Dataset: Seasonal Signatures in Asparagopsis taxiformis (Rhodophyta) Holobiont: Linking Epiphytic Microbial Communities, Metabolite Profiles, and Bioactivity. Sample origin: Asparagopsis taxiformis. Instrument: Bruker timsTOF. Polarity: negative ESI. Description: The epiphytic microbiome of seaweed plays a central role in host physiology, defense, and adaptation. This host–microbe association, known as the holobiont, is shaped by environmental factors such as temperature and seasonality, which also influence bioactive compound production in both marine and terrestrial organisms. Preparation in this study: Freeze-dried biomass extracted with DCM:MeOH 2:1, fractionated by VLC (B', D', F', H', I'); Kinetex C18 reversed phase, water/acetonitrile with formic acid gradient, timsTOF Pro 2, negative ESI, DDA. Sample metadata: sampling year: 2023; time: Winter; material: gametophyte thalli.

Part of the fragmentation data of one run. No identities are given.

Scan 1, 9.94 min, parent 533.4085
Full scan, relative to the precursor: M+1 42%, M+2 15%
126.905 65
219.090 37
333.041 21
473.385 999
474.388 326
475.385 71

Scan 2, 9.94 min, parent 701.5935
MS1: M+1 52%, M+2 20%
126.905 115
305.004 55
312.291 715
313.291 136
329.276 42
476.274 110
496.285 94
516.299 66
517.288 34
641.573 999
642.577 471
643.389 34
643.570 88
643.581 69

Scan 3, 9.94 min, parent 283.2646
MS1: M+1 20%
265.252 10
283.265 999

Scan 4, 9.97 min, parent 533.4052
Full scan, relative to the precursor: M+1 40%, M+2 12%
126.905 77
219.087 22
457.357 34
473.385 999
474.388 314
475.387 134

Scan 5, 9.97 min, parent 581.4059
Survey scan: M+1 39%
126.906 517
225.148 859
255.234 902
344.173 430
533.353 324
581.407 999

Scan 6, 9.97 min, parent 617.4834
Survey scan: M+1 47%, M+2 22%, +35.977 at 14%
283.268 222
284.271 219
363.163 120
363.182 542
364.187 336
365.186 146
531.373 999
532.377 444
581.410 136
601.451 834
602.447 320
603.451 190
617.483 422

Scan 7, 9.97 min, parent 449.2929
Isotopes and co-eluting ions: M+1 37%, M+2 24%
126.906 94
284.707 89
363.184 999
364.186 446
405.278 129
433.264 446
434.267 270

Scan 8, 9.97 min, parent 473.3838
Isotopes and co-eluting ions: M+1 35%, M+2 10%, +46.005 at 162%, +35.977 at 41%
219.088 96
457.355 153
473.385 999

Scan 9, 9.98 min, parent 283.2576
265.253 999

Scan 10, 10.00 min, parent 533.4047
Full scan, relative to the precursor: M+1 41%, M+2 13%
126.905 90
219.090 32
473.386 999
474.388 285
475.391 95

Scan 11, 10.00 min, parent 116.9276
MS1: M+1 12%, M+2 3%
100.927 591
116.930 999

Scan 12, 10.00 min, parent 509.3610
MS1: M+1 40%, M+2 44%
126.905 999
200.837 366
364.189 732
433.270 366

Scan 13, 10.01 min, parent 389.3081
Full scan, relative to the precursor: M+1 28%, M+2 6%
329.286 999

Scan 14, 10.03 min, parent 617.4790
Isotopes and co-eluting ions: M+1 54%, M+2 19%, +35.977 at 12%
126.905 333
284.264 265
363.186 999
364.190 438
531.373 743
532.375 245
582.412 111
601.448 686
602.440 211
602.460 202
603.449 196
617.484 433

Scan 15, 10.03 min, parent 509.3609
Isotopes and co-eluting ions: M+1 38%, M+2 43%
126.903 749
165.056 999

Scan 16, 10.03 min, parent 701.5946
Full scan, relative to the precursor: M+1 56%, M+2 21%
126.905 39
310.761 45
312.289 157
313.286 36
313.298 46
476.274 27
496.282 32
497.280 27
516.289 59
641.573 999
642.575 537
642.832 27
643.579 124

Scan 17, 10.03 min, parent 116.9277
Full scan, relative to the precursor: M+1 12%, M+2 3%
100.925 753
116.929 999

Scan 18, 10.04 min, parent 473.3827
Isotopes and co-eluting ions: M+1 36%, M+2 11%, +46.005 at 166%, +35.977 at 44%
388.280 109
457.358 117
473.383 999

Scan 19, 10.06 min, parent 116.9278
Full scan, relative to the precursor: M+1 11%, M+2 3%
100.927 548
116.928 999

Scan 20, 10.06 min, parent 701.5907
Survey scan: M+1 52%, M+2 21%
126.903 34
312.291 230
313.293 129
516.291 38
641.573 999
641.619 35
642.544 34
642.578 573
643.580 143

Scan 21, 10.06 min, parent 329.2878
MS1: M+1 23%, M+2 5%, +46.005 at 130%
220.150 29
283.265 82
311.278 61
313.258 141
329.288 999

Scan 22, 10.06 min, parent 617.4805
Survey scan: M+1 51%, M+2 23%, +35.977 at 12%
126.904 112
126.907 135
363.184 494
364.190 364
531.375 999
532.379 438
533.368 129
601.451 661
602.457 491
603.455 132
617.484 461

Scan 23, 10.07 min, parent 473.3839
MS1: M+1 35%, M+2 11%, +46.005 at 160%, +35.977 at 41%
189.055 101
219.089 145
387.277 131
473.387 999

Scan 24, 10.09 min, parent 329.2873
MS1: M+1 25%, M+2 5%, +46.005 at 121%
269.246 29
283.264 111
284.265 43
295.251 30
311.275 41
313.253 86
314.259 27
329.288 999

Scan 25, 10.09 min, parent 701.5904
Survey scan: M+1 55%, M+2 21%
126.905 50
312.292 201
476.277 22
477.268 25
496.283 23
497.283 23
499.168 50
641.519 23
641.573 999
642.578 364
643.574 131

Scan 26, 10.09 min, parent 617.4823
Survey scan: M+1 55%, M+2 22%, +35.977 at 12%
126.904 191
284.251 122
363.185 999
364.185 376
365.178 168
531.372 919
532.377 715
533.373 222
601.449 703
602.449 302
617.477 230

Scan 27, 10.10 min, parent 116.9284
100.926 541
116.929 999

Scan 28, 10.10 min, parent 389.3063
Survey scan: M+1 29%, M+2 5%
329.294 999

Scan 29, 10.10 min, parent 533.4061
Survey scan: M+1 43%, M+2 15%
126.906 59
219.089 30
473.346 30
473.384 999
474.387 378
474.428 22
475.381 87

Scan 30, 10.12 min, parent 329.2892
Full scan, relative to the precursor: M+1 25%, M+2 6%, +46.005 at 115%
283.254 23
283.266 86
311.278 74
313.257 41
329.289 999

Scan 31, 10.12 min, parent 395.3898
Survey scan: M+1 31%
395.389 999

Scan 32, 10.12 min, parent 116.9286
100.923 211
116.928 999

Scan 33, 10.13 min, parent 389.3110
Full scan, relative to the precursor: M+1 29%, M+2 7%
329.278 578
329.291 999

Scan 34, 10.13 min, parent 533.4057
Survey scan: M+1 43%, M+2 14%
126.904 61
473.385 999
474.387 346
475.370 26
475.388 35
475.393 35

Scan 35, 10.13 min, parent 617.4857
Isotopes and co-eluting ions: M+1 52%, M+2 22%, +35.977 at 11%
126.903 257
193.086 105
363.185 994
364.186 293
531.371 999
532.375 362
533.363 180
601.450 919
602.451 432
603.455 180
617.479 310

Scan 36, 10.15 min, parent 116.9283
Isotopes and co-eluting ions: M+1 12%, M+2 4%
100.926 197
116.929 999

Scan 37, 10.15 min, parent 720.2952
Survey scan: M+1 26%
126.905 385
284.296 442
285.300 247
310.268 293
312.291 873
313.302 247
328.289 999
329.288 488
397.148 218

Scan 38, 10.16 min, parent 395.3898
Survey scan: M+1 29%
395.389 999

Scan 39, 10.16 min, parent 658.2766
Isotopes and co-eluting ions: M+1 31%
126.904 999
312.289 623
313.290 519

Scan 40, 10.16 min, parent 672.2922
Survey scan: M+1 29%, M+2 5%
126.905 464
282.282 140
284.260 999
285.265 255
428.241 155
448.242 244
468.253 417
488.257 162
611.311 219
612.326 162

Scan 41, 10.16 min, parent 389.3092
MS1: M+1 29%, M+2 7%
329.290 999
330.289 252

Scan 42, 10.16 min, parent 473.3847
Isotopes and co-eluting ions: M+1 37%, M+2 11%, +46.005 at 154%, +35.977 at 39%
457.355 83
473.386 999

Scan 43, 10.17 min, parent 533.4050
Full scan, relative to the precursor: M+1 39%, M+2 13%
126.905 66
473.385 999
474.388 352
475.389 57

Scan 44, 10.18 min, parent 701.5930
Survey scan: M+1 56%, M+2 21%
126.904 61
312.291 156
313.293 43
456.266 23
476.268 25
476.276 29
540.273 24
616.291 35
641.571 999
642.575 568
643.576 130
643.620 23

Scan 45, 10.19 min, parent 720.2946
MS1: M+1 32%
126.904 312
282.281 235
284.296 816
285.300 384
312.290 999
313.292 316
328.289 525

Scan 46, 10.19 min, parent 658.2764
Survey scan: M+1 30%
284.260 885
611.329 999

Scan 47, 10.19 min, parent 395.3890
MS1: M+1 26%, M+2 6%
395.391 999

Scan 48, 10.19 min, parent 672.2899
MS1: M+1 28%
126.904 278
284.259 999
428.241 120
448.243 275
593.316 188
612.329 111

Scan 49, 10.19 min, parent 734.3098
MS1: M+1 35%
116.928 114
126.905 207
282.283 177
283.284 89
284.296 640
285.299 164
310.268 62
310.275 55
312.271 58
328.286 999
329.288 192
472.425 56
495.970 56

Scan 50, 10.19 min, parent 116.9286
100.926 210
116.928 999

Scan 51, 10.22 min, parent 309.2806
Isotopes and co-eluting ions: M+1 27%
112.983 872
274.886 999
309.284 786

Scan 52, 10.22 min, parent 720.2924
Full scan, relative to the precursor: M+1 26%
116.926 232
126.906 218
282.286 194
284.295 999
310.278 166
312.288 429
313.296 353
328.284 633

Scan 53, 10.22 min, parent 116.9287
100.926 327
116.928 999

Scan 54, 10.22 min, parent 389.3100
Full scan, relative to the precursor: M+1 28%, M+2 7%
293.175 234
329.290 999

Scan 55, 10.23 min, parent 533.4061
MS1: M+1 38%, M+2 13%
126.906 51
473.386 999
474.389 360
475.387 89

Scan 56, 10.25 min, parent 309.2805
309.281 999

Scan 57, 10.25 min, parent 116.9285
100.927 214
116.928 999

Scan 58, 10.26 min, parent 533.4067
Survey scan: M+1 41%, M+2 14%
126.905 57
473.385 999
474.387 396
475.388 102

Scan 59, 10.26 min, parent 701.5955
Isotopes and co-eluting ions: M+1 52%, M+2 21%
126.904 58
180.988 28
312.292 219
313.296 98
457.278 33
516.287 36
540.272 29
616.284 36
641.574 999
641.620 27
642.574 450
643.574 146

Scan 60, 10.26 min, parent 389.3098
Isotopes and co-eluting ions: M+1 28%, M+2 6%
171.136 322
329.288 787
331.281 508
389.306 999

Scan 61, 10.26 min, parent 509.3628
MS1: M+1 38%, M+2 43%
509.263 999

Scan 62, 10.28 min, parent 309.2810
309.279 999

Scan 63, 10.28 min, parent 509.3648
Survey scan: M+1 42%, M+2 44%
363.188 999
433.254 475

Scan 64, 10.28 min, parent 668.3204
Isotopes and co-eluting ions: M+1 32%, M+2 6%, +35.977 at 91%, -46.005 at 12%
116.928 999
126.905 859
312.291 260
533.352 281
534.381 289

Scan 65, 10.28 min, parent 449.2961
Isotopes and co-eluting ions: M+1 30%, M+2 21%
127.041 91
363.185 999
364.188 276
433.262 593
434.267 375

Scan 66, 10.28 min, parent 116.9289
100.926 328
116.929 999

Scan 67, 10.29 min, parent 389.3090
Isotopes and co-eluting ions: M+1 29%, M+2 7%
171.139 218
329.280 314
389.305 999

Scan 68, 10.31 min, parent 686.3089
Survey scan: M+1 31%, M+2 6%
126.902 81
134.896 85
312.291 147
314.296 77
449.248 85
516.291 105
641.573 999
642.534 72
642.578 197
656.407 72

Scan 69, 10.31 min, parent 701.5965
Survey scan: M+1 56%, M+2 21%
126.906 39
253.214 25
284.259 24
305.004 24
312.290 239
313.294 56
476.278 55
496.278 25
540.275 27
616.282 33
641.573 999
641.618 28
642.578 420
643.582 89

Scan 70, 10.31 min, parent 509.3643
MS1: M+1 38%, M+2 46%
126.904 877
363.188 999

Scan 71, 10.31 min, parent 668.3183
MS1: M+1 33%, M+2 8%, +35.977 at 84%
116.928 999
126.906 226
170.999 179
312.290 203
478.294 325

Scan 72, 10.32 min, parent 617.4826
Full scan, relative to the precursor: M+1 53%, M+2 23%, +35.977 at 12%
126.906 102
283.266 74
363.184 999
364.184 112
531.373 804
532.370 228
533.375 97
601.450 799
602.455 294
603.454 126
617.480 474

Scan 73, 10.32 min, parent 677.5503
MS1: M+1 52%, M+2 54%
126.905 999

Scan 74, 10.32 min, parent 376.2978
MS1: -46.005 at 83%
358.174 999

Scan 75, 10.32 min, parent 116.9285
100.927 873
116.929 999

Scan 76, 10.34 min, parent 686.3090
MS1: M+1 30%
126.906 303
312.293 149
448.054 107
456.268 123
641.575 999
642.572 209
650.437 130

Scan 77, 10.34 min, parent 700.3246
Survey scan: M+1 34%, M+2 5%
126.904 64
226.833 34
274.163 30
284.996 30
312.291 431
313.292 89
456.271 30
457.271 29
476.274 39
496.281 61
516.289 42
517.297 23
641.572 999
642.576 321

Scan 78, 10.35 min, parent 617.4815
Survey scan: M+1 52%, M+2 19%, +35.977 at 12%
126.905 226
231.104 71
285.273 67
363.185 999
364.180 193
382.772 73
531.375 797
532.374 244
533.364 91
601.428 120
601.452 753
602.457 204
603.450 144
617.478 290

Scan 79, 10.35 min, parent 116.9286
100.926 372
116.929 999

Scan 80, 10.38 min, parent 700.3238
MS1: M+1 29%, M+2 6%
312.292 324
313.294 132
381.280 21
456.274 26
476.278 42
496.276 23
516.283 32
560.279 28
641.575 999
642.578 350
643.575 27
644.019 23

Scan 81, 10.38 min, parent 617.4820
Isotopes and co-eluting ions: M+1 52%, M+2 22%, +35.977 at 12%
116.928 151
126.905 149
284.269 132
363.184 999
364.185 392
365.183 115
531.371 991
532.371 432
533.372 120
600.464 82
601.453 898
602.449 476
603.457 126
617.477 428

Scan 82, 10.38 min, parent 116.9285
100.926 641
116.928 999

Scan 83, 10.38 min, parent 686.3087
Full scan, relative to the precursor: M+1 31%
126.905 250
134.893 127
312.287 116
329.288 95
456.277 104
612.432 86
641.574 999
642.573 278

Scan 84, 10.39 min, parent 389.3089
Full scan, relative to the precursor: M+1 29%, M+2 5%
329.279 387
329.289 999

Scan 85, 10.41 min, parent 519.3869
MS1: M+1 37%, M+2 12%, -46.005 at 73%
126.906 66
219.089 81
473.386 999
474.388 455
475.383 149

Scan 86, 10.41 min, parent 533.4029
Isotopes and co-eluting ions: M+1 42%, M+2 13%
126.907 28
219.088 31
457.357 27
473.384 999
474.388 390
475.386 87

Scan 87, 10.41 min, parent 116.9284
100.926 439
116.928 999

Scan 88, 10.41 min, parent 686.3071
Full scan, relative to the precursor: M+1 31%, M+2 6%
126.905 464
134.895 238
312.290 291
641.575 999
642.575 297
643.579 129

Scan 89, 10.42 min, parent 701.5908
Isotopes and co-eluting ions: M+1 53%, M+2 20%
126.905 39
312.289 242
313.296 60
456.269 26
476.277 36
496.277 21
516.290 33
641.572 999
642.530 26
642.575 436
643.577 193

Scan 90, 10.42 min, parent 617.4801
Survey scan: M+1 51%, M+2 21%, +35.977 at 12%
126.905 84
136.924 70
363.185 999
364.185 171
531.373 735
532.377 325
533.373 126
601.424 131
601.451 953
602.452 419
603.457 146
617.482 662

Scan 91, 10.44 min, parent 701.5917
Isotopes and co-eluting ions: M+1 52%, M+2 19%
312.289 158
313.293 59
348.754 21
456.266 36
476.280 44
496.281 32
641.574 999
642.576 474
643.579 99
